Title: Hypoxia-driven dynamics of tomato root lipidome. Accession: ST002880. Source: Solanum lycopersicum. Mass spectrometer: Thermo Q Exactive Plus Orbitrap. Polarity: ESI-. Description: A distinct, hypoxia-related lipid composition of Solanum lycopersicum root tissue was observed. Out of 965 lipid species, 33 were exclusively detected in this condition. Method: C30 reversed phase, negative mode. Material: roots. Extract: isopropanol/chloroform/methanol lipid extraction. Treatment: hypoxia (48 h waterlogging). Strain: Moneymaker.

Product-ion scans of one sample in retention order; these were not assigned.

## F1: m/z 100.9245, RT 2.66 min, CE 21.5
83.9295 2
100.9246 100

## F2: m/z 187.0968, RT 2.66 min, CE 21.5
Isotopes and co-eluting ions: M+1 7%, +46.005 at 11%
59.0123 3
66.8886 1
98.9377 2
99.9242 2
113.9249 6
115.9192 4
125.0958 44
126.0990 2
143.0699 2
143.1066 2
143.8977 3
158.8921 6
159.8930 4
187.0968 100

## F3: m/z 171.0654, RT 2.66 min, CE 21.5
113.9240 9
114.9324 10
127.0750 100
127.1121 9
171.0658 37

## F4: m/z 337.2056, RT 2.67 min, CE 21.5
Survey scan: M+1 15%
64.0839 2
69.0655 60
75.0072 2
75.1000 3
92.0084 3
165.0653 2
246.8239 15
278.7041 3
337.2057 100

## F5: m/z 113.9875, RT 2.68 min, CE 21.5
62.9398 4
68.9942 100
69.9976 91
97.9298 70
113.9874 18

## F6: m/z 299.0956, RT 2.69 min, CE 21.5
69.0174 13
69.0216 42
75.0070 2
99.9246 2
115.9201 3
116.9272 19
199.8505 4
237.9542 2
240.8254 5
255.1052 3
299.0956 100

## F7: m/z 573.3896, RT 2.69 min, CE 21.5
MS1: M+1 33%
55.9348 3
57.0395 2
57.0423 7
77.0168 3
161.1756 2
212.2700 3
221.1580 3
242.0776 3
277.1735 3
288.2923 79
410.0612 3
508.2733 3
513.3688 100

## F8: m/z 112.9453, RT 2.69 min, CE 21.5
68.9942 100
69.5706 3

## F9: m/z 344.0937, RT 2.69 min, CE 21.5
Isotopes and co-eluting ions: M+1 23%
51.9227 9
99.9241 47
115.9192 29
116.9273 10
126.8406 10
144.9220 44
148.9174 17
149.9355 40
193.9258 38
209.8684 13
299.0955 100

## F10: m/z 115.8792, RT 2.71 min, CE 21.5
70.6486 13
99.9243 100
115.8794 7

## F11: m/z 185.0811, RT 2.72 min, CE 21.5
99.9241 14
123.0803 12
125.0958 21
139.8885 8
140.8984 30
141.0909 100
156.8936 45
185.0814 70

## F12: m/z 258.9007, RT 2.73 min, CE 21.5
99.9242 5
200.8582 100

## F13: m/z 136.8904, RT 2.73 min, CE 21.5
93.0333 8
136.8905 100

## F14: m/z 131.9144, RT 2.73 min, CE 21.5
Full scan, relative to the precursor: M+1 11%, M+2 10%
70.0180 5
99.9243 8
100.9322 6
115.9193 100

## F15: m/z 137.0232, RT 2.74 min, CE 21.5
63.9392 8
63.9775 8
70.0630 100
93.0331 55
135.1353 10
137.0232 72

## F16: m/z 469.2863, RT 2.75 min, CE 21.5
131.0602 100
196.8759 4
251.0082 5
305.9694 5
337.2173 47
361.2710 5
403.1321 5
469.2878 13

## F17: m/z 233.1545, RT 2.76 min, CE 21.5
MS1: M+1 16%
70.9298 4
83.0488 1
86.0320 1
86.9345 1
99.0074 1
101.0242 1
129.0179 1
188.9420 1
233.1543 100

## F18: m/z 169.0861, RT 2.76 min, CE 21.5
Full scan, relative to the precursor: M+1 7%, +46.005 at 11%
68.0500 4
71.0486 8
97.0276 5
123.0799 6
125.0959 100
134.8936 10
169.0862 46

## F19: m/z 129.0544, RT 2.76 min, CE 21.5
84.9836 43
85.0279 82
89.0214 25
97.9038 26
99.9240 100
101.0233 29
112.0391 27
129.0546 94

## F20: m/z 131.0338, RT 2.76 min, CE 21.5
85.0643 11
87.0437 29
98.9377 7
99.9244 36
113.9249 100
131.0335 14

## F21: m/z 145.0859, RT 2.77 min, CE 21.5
83.0487 3
99.9245 9
100.9322 82
101.9322 9
115.9193 100
116.9194 10
116.9270 5

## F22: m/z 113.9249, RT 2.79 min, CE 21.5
68.9942 21
69.9976 20
97.9298 10
113.9249 100

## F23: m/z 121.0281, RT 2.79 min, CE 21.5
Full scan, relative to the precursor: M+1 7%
52.8686 2
58.2664 2
58.2822 2
59.3032 2
70.7169 13
79.7834 2
87.3094 2
94.0284 7
101.2053 2
105.7640 2
121.0281 100

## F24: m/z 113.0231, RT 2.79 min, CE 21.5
68.9942 100

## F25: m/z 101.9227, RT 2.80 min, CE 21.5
70.9612 5
70.9654 3
99.9243 100
101.9227 39

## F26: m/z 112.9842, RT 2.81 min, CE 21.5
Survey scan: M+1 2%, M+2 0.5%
68.9942 100
112.9842 10

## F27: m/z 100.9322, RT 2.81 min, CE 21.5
99.9243 27
100.8980 1
100.9246 25
100.9321 100
100.9630 1

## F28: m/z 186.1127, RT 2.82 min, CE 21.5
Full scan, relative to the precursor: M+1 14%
68.9854 2
99.9243 3
125.0959 60
127.8881 4
141.9039 3
142.8963 4
158.8920 9
186.1126 100

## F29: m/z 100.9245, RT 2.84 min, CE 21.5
99.9243 35
100.9016 1
100.9246 29
100.9321 100
100.9664 1

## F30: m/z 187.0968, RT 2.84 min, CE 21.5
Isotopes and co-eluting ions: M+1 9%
98.9374 1
99.9243 2
100.9319 1
109.0918 1
113.9249 3
115.9197 2
116.9268 1
125.0959 48
126.0990 1
142.8963 2
143.0701 1
143.8978 3
158.8922 3
159.8928 3
169.0501 1
169.0855 2
187.0968 100
